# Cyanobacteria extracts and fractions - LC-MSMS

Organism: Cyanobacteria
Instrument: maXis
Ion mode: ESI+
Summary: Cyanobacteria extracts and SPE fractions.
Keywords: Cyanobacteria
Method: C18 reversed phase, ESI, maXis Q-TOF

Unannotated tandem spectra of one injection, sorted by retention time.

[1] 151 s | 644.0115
84.9284:0.052
274.8866:0.066
432.0309:0.054
539.9977:0.070
602.0266:0.306
622.0397:0.090
644.0125:1.000

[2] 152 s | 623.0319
331.9438:0.103
393.9635:0.175
413.9708:0.127
415.9662:0.113
455.9837:0.161
475.9894:0.194
477.9855:0.272
540.0037:0.820
558.0145:0.260
623.0320:1.000

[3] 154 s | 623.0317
393.9638:0.172
413.9696:0.116
415.9669:0.120
455.9826:0.149
475.9900:0.172
477.9847:0.298
540.0037:0.790
541.0045:0.099
558.0150:0.266
623.0319:1.000

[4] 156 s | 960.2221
158.9433:0.054
339.1840:0.601
340.1855:0.137
341.1991:0.237
342.2051:0.100
343.2104:0.046
357.1971:0.083
358.1947:0.043
644.0096:1.000
645.0127:0.137

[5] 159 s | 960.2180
339.1819:0.564
340.1883:0.104
341.1994:0.488
342.2027:0.095
343.2088:0.090
357.1939:0.151
622.0280:0.076
644.0098:1.000
645.0205:0.145
813.5814:0.035

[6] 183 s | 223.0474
84.9284:0.119
98.9479:0.071
169.0131:0.079
176.9620:0.180
190.9812:0.552
191.9832:0.094
192.9831:0.080
207.0144:0.640
208.9936:1.000
209.9951:0.219

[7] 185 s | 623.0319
331.9437:0.105
393.9628:0.197
413.9704:0.117
415.9666:0.110
455.9828:0.172
475.9896:0.216
477.9851:0.307
540.0035:0.853
558.0142:0.263
623.0318:1.000

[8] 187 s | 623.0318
393.9629:0.180
413.9708:0.124
415.9655:0.121
455.9833:0.161
475.9895:0.183
477.9851:0.316
540.0043:0.874
541.0068:0.105
558.0150:0.269
623.0323:1.000

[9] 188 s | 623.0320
331.9441:0.115
393.9641:0.157
413.9711:0.121
415.9672:0.104
455.9829:0.144
475.9890:0.170
477.9857:0.313
540.0026:0.846
558.0155:0.274
623.0316:1.000

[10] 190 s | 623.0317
331.9432:0.097
393.9629:0.163
413.9695:0.120
415.9662:0.113
455.9830:0.177
475.9895:0.190
477.9858:0.308
540.0034:0.804
558.0150:0.262
623.0312:1.000

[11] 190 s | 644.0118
90.9472:0.060
493.5466:0.047
540.7734:0.058
602.0200:0.214
622.0325:0.066
634.8054:0.047
639.9578:0.049
644.0109:1.000

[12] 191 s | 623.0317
331.9435:0.099
393.9639:0.187
413.9710:0.114
415.9656:0.117
455.9828:0.164
475.9893:0.185
477.9848:0.354
540.0037:0.893
558.0151:0.270
623.0317:1.000

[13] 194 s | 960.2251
337.1623:0.061
339.1831:0.456
340.1900:0.104
341.1974:0.271
342.2002:0.049
357.1944:0.076
533.7541:0.046
644.0113:1.000
645.0060:0.070
678.7539:0.043

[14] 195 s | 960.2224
80.9211:0.054
339.1839:0.396
340.1940:0.066
341.2030:0.199
342.1990:0.062
357.1946:0.155
386.8568:0.049
644.0093:1.000
645.0126:0.109

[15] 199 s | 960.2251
339.1842:0.588
340.1823:0.144
341.1976:0.279
342.1972:0.090
343.2202:0.110
357.1976:0.122
614.0163:0.041
644.0137:1.000
645.0145:0.167

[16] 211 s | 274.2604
84.9287:0.064
98.9560:0.047
99.9586:0.071
102.0634:0.039
106.0580:0.101
120.8546:0.038
130.9757:0.041
230.2324:0.066
256.2493:0.219
274.2600:1.000

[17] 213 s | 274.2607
84.9298:0.041
88.0476:0.111
102.0653:0.023
106.0595:0.096
158.9051:0.033
170.9397:0.025
230.2345:0.047
256.2470:0.119
257.2519:0.019
274.2605:1.000

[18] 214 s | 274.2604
70.0344:0.025
84.9299:0.039
88.0457:0.102
102.0640:0.024
106.0585:0.092
194.9296:0.027
212.9265:0.034
256.2487:0.155
257.2525:0.042
274.2607:1.000

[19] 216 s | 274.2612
70.0321:0.050
88.0455:0.072
99.9599:0.101
102.0640:0.067
106.0600:0.141
119.0600:0.040
134.9002:0.045
230.2324:0.053
256.2503:0.179
274.2617:1.000

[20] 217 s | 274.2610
84.9296:0.094
88.0470:0.057
99.9572:0.031
106.0588:0.114
116.9677:0.033
170.9350:0.042
212.2205:0.042
230.2356:0.032
256.2504:0.155
274.2599:1.000

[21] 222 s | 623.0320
351.9519:0.086
393.9626:0.187
413.9704:0.111
415.9662:0.109
455.9829:0.149
475.9892:0.199
477.9856:0.321
540.0032:0.823
558.0153:0.269
623.0311:1.000

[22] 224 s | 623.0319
393.9639:0.182
413.9713:0.102
415.9656:0.115
455.9826:0.157
475.9891:0.209
477.9857:0.359
540.0041:0.877
541.0063:0.099
558.0146:0.269
623.0318:1.000

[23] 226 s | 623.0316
393.9628:0.190
413.9690:0.122
415.9642:0.114
455.9825:0.158
475.9881:0.185
477.9853:0.329
540.0040:0.826
541.0061:0.100
558.0149:0.262
623.0314:1.000

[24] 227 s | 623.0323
331.9431:0.095
393.9633:0.154
413.9703:0.104
415.9670:0.097
455.9828:0.142
475.9896:0.189
477.9860:0.313
540.0040:0.772
558.0145:0.251
623.0317:1.000

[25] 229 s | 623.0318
331.9442:0.084
393.9641:0.185
413.9709:0.118
415.9670:0.096
455.9826:0.160
475.9894:0.172
477.9850:0.299
540.0035:0.850
558.0152:0.273
623.0325:1.000

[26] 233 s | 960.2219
337.1650:0.052
339.1869:0.412
340.1866:0.204
341.2012:0.304
342.2022:0.077
357.1891:0.090
572.3527:0.045
644.0105:1.000
645.0112:0.135
792.8762:0.047

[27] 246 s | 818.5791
114.0644:0.198
142.0626:1.000
196.1149:0.154
227.1594:0.292
255.1570:0.351
340.2503:0.748
453.3378:0.806
454.3388:0.293
566.4253:0.671
567.4278:0.236

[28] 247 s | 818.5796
114.0642:0.259
142.0629:1.000
196.1127:0.259
227.1584:0.247
255.1565:0.329
340.2492:0.605
453.3383:0.823
454.3438:0.275
566.4279:0.857
567.4275:0.338

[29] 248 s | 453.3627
163.1260:0.055
188.8991:0.041
209.1867:0.055
210.1672:1.000
211.1702:0.187
227.1947:0.176
228.1987:0.066
232.9111:0.038
389.1173:0.042
400.3247:0.037

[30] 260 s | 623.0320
331.9444:0.094
393.9630:0.191
413.9704:0.115
415.9650:0.107
455.9828:0.143
475.9892:0.178
477.9860:0.304
540.0035:0.810
558.0142:0.253
623.0323:1.000

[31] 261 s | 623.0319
331.9447:0.103
393.9637:0.190
413.9707:0.148
415.9666:0.124
455.9830:0.169
475.9892:0.209
477.9848:0.338
540.0044:0.919
558.0151:0.294
623.0326:1.000

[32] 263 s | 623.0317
331.9435:0.095
393.9632:0.189
413.9692:0.113
415.9659:0.120
455.9836:0.175
475.9888:0.195
477.9855:0.361
540.0039:0.813
558.0151:0.280
623.0324:1.000

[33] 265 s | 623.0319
331.9444:0.107
393.9633:0.190
413.9695:0.113
455.9814:0.170
475.9902:0.204
477.9851:0.317
540.0027:0.876
541.0065:0.108
558.0157:0.275
623.0314:1.000

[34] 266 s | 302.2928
102.0623:0.032
105.0422:0.025
106.0573:0.027
107.0630:0.037
145.0770:0.028
148.9891:0.030
173.0764:0.039
175.0958:0.033
284.2842:0.137
302.2927:1.000

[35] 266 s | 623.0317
393.9636:0.201
413.9713:0.118
415.9662:0.126
455.9830:0.187
475.9892:0.214
477.9846:0.305
540.0040:0.918
541.0059:0.101
558.0145:0.301
623.0321:1.000

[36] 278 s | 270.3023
85.0724:0.015
98.9565:0.017
100.0853:0.015
102.1000:0.041
132.9043:0.018
140.8909:0.013
184.1882:0.037
186.2015:0.328
187.2044:0.035
270.3018:1.000

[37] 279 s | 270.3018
84.9283:0.006
100.0840:0.007
102.1005:0.036
117.9686:0.008
180.9103:0.006
184.1873:0.030
185.1924:0.006
186.2025:0.269
187.2053:0.032
270.3018:1.000

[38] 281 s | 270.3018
84.9302:0.016
102.0992:0.021
134.9392:0.009
144.9064:0.008
145.0806:0.009
184.1878:0.035
186.2019:0.283
187.2044:0.028
214.8911:0.009
270.3018:1.000

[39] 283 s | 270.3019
102.1003:0.031
151.9562:0.019
158.9057:0.026
184.1853:0.046
186.2021:0.304
187.2073:0.035
204.9444:0.021
224.9190:0.020
226.2331:0.022
270.3013:1.000

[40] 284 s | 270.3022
93.0445:0.025
102.0994:0.028
130.9742:0.040
136.9064:0.025
184.1867:0.071
186.2015:0.391
187.2023:0.041
196.9238:0.028
254.2347:0.040
270.3023:1.000

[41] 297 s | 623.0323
331.9432:0.103
393.9630:0.180
413.9709:0.119
415.9672:0.105
455.9819:0.154
475.9905:0.157
477.9861:0.313
540.0042:0.834
558.0159:0.249
623.0322:1.000

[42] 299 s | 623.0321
331.9432:0.093
393.9631:0.186
413.9696:0.135
415.9660:0.122
455.9828:0.188
475.9894:0.166
477.9848:0.316
540.0040:0.805
558.0161:0.276
623.0322:1.000

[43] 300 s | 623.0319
331.9439:0.106
393.9629:0.193
413.9714:0.099
415.9665:0.102
455.9824:0.176
475.9892:0.196
477.9854:0.325
540.0038:0.853
558.0139:0.273
623.0320:1.000

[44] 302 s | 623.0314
331.9444:0.108
393.9629:0.160
413.9699:0.099
415.9650:0.086
455.9814:0.151
475.9893:0.165
477.9856:0.315
540.0035:0.782
558.0149:0.246
623.0318:1.000

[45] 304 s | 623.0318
331.9437:0.098
393.9632:0.166
413.9711:0.118
415.9654:0.108
455.9816:0.158
475.9894:0.163
477.9846:0.274
540.0035:0.772
558.0157:0.251
623.0313:1.000

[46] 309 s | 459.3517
157.0817:0.018
202.1573:0.016
232.9136:0.019
274.9031:0.021
302.8760:0.018
318.8609:0.017
329.1693:0.017
353.3188:0.022
457.4033:0.021
459.3517:1.000

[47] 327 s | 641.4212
119.0584:0.228
165.0716:0.479
183.0953:0.293
203.1242:0.341
215.1250:0.430
221.1348:0.599
549.3568:1.000
550.3596:0.391
639.2451:0.257
641.4181:0.952

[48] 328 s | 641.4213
157.0786:0.325
159.0939:0.324
165.0698:0.422
171.0962:0.256
203.1247:0.381
215.1256:0.348
221.1366:0.661
549.3553:1.000
550.3585:0.336
641.4202:0.955

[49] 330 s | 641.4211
121.0751:0.295
157.0797:0.377
165.0695:0.476
171.0960:0.279
203.1246:0.489
215.1257:0.337
221.1368:0.584
549.3554:1.000
550.3607:0.320
641.4214:0.841

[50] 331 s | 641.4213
157.0790:0.379
159.0948:0.316
165.0696:0.581
197.1146:0.268
203.1248:0.451
215.1258:0.393
221.1371:0.552
549.3557:1.000
550.3578:0.468
641.4202:0.978

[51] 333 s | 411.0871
148.9984:0.034
162.8992:0.034
190.9417:0.035
287.1175:0.035
292.8593:0.042
411.0876:1.000

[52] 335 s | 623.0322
393.9626:0.172
413.9721:0.099
415.9663:0.099
455.9839:0.124
475.9903:0.147
477.9841:0.250
540.0035:0.725
541.0065:0.093
558.0145:0.227
623.0316:1.000

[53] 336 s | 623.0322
331.9438:0.106
393.9629:0.199
413.9694:0.128
415.9659:0.134
455.9831:0.178
475.9892:0.183
477.9850:0.354
540.0038:0.894
558.0153:0.272
623.0321:1.000

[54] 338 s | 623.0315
393.9622:0.185
413.9700:0.121
415.9657:0.119
455.9821:0.140
475.9904:0.192
477.9850:0.327
540.0040:0.861
541.0053:0.092
558.0152:0.262
623.0315:1.000

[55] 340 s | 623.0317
393.9627:0.206
413.9707:0.112
415.9659:0.112
455.9835:0.187
475.9902:0.201
477.9846:0.341
540.0038:0.840
541.0059:0.108
558.0151:0.271
623.0317:1.000

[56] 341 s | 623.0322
393.9639:0.231
413.9714:0.141
415.9654:0.126
455.9829:0.198
475.9897:0.196
477.9859:0.345
540.0034:0.881
541.0082:0.117
558.0155:0.300
623.0323:1.000

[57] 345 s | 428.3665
83.0564:0.047
121.0732:0.039
232.9100:0.048
298.9186:0.042
309.2688:1.000
310.2679:0.356
311.2775:0.049
337.3458:0.039
367.1820:0.092
428.3653:0.116

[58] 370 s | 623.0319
393.9628:0.206
413.9702:0.142
415.9658:0.104
455.9822:0.199
475.9885:0.177
477.9849:0.305
540.0031:0.888
541.0057:0.103
558.0150:0.291
623.0312:1.000

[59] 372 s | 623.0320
331.9445:0.106
393.9622:0.206
413.9713:0.122
415.9647:0.111
455.9838:0.162
475.9897:0.185
477.9862:0.331
540.0037:0.831
558.0153:0.274
623.0314:1.000

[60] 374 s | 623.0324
393.9648:0.175
413.9710:0.104
415.9672:0.111
455.9825:0.140
475.9893:0.188
477.9863:0.346
540.0043:0.802
541.0063:0.105
558.0149:0.288
623.0323:1.000

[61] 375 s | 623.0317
393.9625:0.212
413.9695:0.127
415.9651:0.122
455.9823:0.199
475.9901:0.186
477.9849:0.347
540.0038:0.882
541.0067:0.098
558.0150:0.256
623.0325:1.000

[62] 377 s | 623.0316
331.9443:0.118
393.9626:0.186
413.9709:0.155
415.9657:0.127
455.9821:0.182
475.9892:0.192
477.9845:0.349
540.0040:0.895
558.0150:0.296
623.0320:1.000

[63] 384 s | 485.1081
296.8714:0.013
355.1436:0.013
485.1088:1.000

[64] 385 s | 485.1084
251.0269:0.006
302.0507:0.006
485.1072:1.000

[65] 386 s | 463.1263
207.0137:0.233
223.0469:0.669
224.0478:0.158
225.0268:0.882
226.0269:0.188
281.0382:0.328
284.9981:0.158
299.0500:1.000
300.0503:0.319
301.0480:0.165

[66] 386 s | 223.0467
158.8903:0.088
190.9816:1.000
191.9832:0.154
207.0139:0.498
208.0127:0.191
208.9927:0.734
209.9893:0.187
215.9673:0.097

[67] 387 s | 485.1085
278.2010:0.013
309.1475:0.012
355.1317:0.012
485.1080:1.000

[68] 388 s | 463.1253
149.0233:0.155
207.0143:0.155
223.0461:0.728
224.0466:0.165
225.0262:0.725
281.0375:0.366
282.0407:0.200
284.9971:0.196
299.0494:1.000
300.0492:0.470

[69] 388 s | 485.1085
128.9262:0.050
225.0374:0.048
355.1489:0.054
485.1083:1.000

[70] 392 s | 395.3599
95.0574:0.273
131.0624:0.281
133.0757:0.375
145.0771:1.000
147.0941:0.720
159.0942:0.715
161.1108:0.301
173.1111:0.318
199.1299:0.242
395.3599:0.638

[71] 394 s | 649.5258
95.0567:0.203
97.0723:0.143
109.0737:0.145
123.0916:0.138
137.1082:0.108
415.4230:0.584
416.4284:0.163
433.4343:1.000
434.4393:0.316
451.4429:0.142

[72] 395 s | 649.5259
95.0573:0.153
97.0733:0.158
109.0745:0.133
111.0904:0.116
123.0918:0.179
415.4230:0.529
416.4278:0.170
433.4349:1.000
434.4379:0.290
451.4446:0.119

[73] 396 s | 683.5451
231.1269:0.025
350.2484:0.173
350.7509:0.079
353.2572:1.000
354.2605:0.224
355.2628:0.025

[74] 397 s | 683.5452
231.1269:0.025
350.2480:0.148
350.7490:0.057
353.2570:1.000
354.2602:0.221
355.2626:0.024

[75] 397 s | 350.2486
112.0006:0.158
130.9763:0.266
148.9884:0.328
167.0006:0.153
223.0311:0.368
231.1266:0.311
295.1821:0.344
313.1947:0.529
331.2066:1.000
332.2108:0.167

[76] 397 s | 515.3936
223.0325:0.135
231.1279:0.457
295.1825:0.116
313.1889:0.129
313.2620:0.130
331.2066:0.305
350.2479:1.000
350.7511:0.514
387.2359:0.142
513.3539:0.154

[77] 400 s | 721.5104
80.9107:0.023
384.8485:0.024
481.4033:0.029
625.4933:0.028
636.5067:0.026
721.5095:1.000

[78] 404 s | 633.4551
544.2095:0.022
631.4193:1.000
633.4549:0.839

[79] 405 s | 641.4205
109.0744:1.000
147.0573:0.398
149.0731:0.352
157.0792:0.228
159.0591:0.213
171.0963:0.252
173.1117:0.309
197.1132:0.224
199.1282:0.265
215.1261:0.312

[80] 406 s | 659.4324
109.0741:1.000
119.0598:0.172
135.0562:0.219
147.0577:0.308
149.0731:0.184
157.0788:0.255
161.0745:0.179
173.1119:0.172
199.1296:0.168
213.1103:0.259

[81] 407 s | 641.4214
109.0737:1.000
119.0598:0.198
135.0563:0.194
147.0578:0.239
149.0728:0.361
157.0790:0.215
159.0589:0.205
161.0734:0.200
173.1109:0.261
209.1156:0.198

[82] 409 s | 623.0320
393.9624:0.162
413.9703:0.121
415.9663:0.103
455.9821:0.143
475.9885:0.165
477.9854:0.303
540.0037:0.809
541.0076:0.084
558.0140:0.250
623.0316:1.000

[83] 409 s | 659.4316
109.0741:1.000
119.0602:0.221
135.0558:0.277
145.0776:0.206
149.0729:0.267
157.0797:0.342
161.0754:0.248
195.0980:0.230
213.1110:0.224
221.1163:0.252

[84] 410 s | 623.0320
331.9441:0.095
393.9637:0.173
413.9704:0.087
415.9662:0.104
455.9822:0.152
475.9890:0.191
477.9847:0.280
540.0034:0.814
558.0142:0.253
623.0316:1.000

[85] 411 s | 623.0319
331.9444:0.092
393.9642:0.142
415.9654:0.091
455.9823:0.134
475.9900:0.183
477.9857:0.303
540.0041:0.846
541.0062:0.123
558.0148:0.243
623.0325:1.000

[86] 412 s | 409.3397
83.0540:0.371
95.0578:0.578
145.0784:0.474
157.0790:0.567
159.0944:0.599
171.0957:0.429
173.0761:0.918
175.0902:0.603
191.0868:1.000
393.3077:0.739

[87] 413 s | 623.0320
393.9626:0.175
413.9710:0.115
415.9655:0.120
455.9816:0.182
475.9896:0.188
477.9851:0.368
540.0037:0.881
541.0077:0.114
558.0157:0.287
623.0317:1.000

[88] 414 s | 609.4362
393.3442:0.433
394.3488:0.110
411.3569:0.391
412.3587:0.154
494.1503:0.448
529.3472:0.362
530.3468:0.149
594.1678:1.000
595.1694:0.285
596.1683:0.134

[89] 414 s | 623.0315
331.9438:0.097
393.9631:0.176
413.9691:0.118
415.9663:0.115
455.9828:0.161
475.9887:0.172
477.9852:0.319
540.0038:0.782
558.0153:0.271
623.0312:1.000

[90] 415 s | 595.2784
494.1502:0.050
496.1485:0.043
513.3520:1.000
514.3550:0.288
515.3598:0.068
561.2027:0.030
579.2214:0.045
593.2451:0.044
593.2850:0.065
595.2833:0.079

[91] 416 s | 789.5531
677.4302:0.006
711.5185:0.006
729.5320:0.055
730.5365:0.033
731.5382:0.007
787.5139:0.006
789.5535:1.000

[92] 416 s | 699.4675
203.0348:0.012
239.2210:0.012
259.1765:0.018
443.2194:0.179
444.2184:0.051
497.3057:0.055
498.3068:0.034
628.4879:0.039
629.4883:0.015
699.4662:1.000

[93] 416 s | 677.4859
149.1090:0.178
167.1209:0.096
239.2198:0.238
241.1628:0.119
259.1765:1.000
260.1821:0.106
313.2636:0.758
314.2659:0.155
497.4151:0.582
498.4179:0.206

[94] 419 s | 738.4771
89.0302:0.008
133.0612:0.018
144.0528:0.011
166.0675:0.008
177.0892:0.013
377.2057:0.006
556.4594:0.011
735.5264:0.222
736.5285:0.123
738.4764:1.000

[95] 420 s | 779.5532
716.4596:0.008
779.5534:1.000

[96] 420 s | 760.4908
89.0315:0.018
133.0609:0.055
166.0683:0.022
177.0919:0.021
188.0845:0.014
694.4505:0.015
758.0163:0.019
758.5277:0.013
758.5948:0.025
760.4910:1.000

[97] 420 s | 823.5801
503.3124:0.081
505.3241:0.060
661.3083:0.102
662.3101:0.061
738.4724:0.199
738.9795:0.147
739.4770:0.035
760.5024:0.034
821.5351:0.040
823.5806:1.000

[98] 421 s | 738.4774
735.5265:0.931
736.5297:0.461
738.4773:1.000

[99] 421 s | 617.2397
498.2016:0.222
499.2079:0.192
500.2112:0.081
529.1848:0.061
543.2007:0.677
544.2040:0.282
545.2122:0.102
558.2241:0.162
559.2274:0.086
617.2394:1.000

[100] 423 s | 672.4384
89.0304:0.009
133.0616:0.016
144.0536:0.006
177.0922:0.011
672.4364:1.000

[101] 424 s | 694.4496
89.0305:0.007
133.0616:0.013
144.0548:0.008
166.0691:0.012
177.0916:0.006
188.0830:0.006
691.4993:0.097
691.9611:0.005
692.5020:0.049
694.4500:1.000

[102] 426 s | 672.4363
89.0308:0.007
133.0615:0.013
144.0540:0.008
166.0694:0.008
177.0920:0.008
499.2426:0.007
521.2504:0.008
651.2957:0.008
669.3017:0.007
672.4362:1.000

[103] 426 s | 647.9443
133.0614:0.365
144.0535:0.239
166.0690:0.220
177.0922:0.260
521.2526:0.291
538.2557:1.000
539.2626:0.271
549.2490:0.328
565.2430:0.616
611.2510:0.968

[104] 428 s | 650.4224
521.2521:0.268
538.2558:0.938
539.2614:0.475
549.2483:0.323
565.2436:0.600
566.2495:0.372
567.2576:0.240
611.2501:1.000
612.2532:0.275
650.4223:0.995

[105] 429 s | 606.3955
89.0302:0.006
133.0616:0.010
144.0536:0.005
166.0693:0.006
177.0916:0.006
550.2562:0.064
551.2584:0.019
606.3950:1.000

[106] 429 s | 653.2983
538.2549:0.148
539.2614:0.108
549.2489:0.066
565.2432:0.112
566.2488:0.085
611.2497:0.123
650.4221:1.000
650.9240:0.743
651.4255:0.324
653.2975:0.266

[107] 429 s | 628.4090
133.0614:0.017
166.0697:0.009
177.0920:0.009
375.2059:0.009
498.2038:0.009
537.2244:0.022
546.2238:0.032
555.2348:0.018
587.2662:0.014
628.4088:1.000

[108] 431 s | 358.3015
79.0235:0.020
103.0263:0.028
105.0424:1.000
106.0462:0.070
122.0712:0.126
148.0535:0.035
190.1034:0.024
358.3004:0.169

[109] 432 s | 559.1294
223.0488:0.038
225.0378:0.043
305.1590:0.039
357.0555:0.048
513.2632:0.036
556.4059:0.035
557.2499:0.553
557.3733:0.035
557.4109:0.050
559.1293:1.000

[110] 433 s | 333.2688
79.0235:0.306
81.0399:0.282
93.0408:0.601
95.0571:0.433
107.0587:0.710
109.0736:0.346
121.0755:1.000
135.0924:0.805
149.1099:0.278
333.2677:0.524

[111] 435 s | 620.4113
393.9652:0.025
455.9833:0.025
475.9879:0.025
477.9857:0.065
540.0038:0.196
541.0048:0.026
558.0159:0.058
617.0577:0.031
617.3941:0.035
620.4105:1.000

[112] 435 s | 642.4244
480.2456:0.017
565.2419:0.071
566.2474:0.033
567.2506:0.012
580.2672:0.023
581.2678:0.018
639.2814:0.106
639.4195:0.017
640.2869:0.069
642.4250:1.000

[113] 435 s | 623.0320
393.9625:0.126
455.9841:0.119
475.9894:0.145
477.9848:0.233
540.0040:0.658
558.0143:0.210
620.4111:1.000
620.9127:0.852
621.4153:0.332
623.0314:0.837

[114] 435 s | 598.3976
85.0707:0.009
89.0309:0.006
133.0614:0.013
572.6959:0.029
573.0294:0.036
573.3674:0.020
573.6960:0.007
595.4001:0.015
596.4070:0.009
598.3976:1.000

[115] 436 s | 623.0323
393.9641:0.198
455.9813:0.156
475.9901:0.187
477.9849:0.312
540.0031:0.860
558.0143:0.306
620.4104:0.648
620.9136:0.546
621.4145:0.237
623.0315:1.000

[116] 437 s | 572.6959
105.0427:0.020
131.0601:0.027
133.0735:0.025
145.0774:0.025
157.0782:0.027
171.0995:0.025
301.2040:0.055
569.3862:0.024
570.3860:0.027
572.6944:1.000

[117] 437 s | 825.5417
85.0717:0.018
133.0637:0.012
177.0898:0.016
415.1810:0.046
430.3005:0.012
822.3854:0.027
822.4998:0.012
823.0598:0.012
823.5338:0.029
825.5411:1.000

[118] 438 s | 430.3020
105.0413:0.016
131.0591:0.014
135.0556:0.011
145.0793:0.013
158.9433:0.022
305.2007:0.012
371.2141:0.017
372.2323:0.012
383.2189:0.014
430.3026:1.000
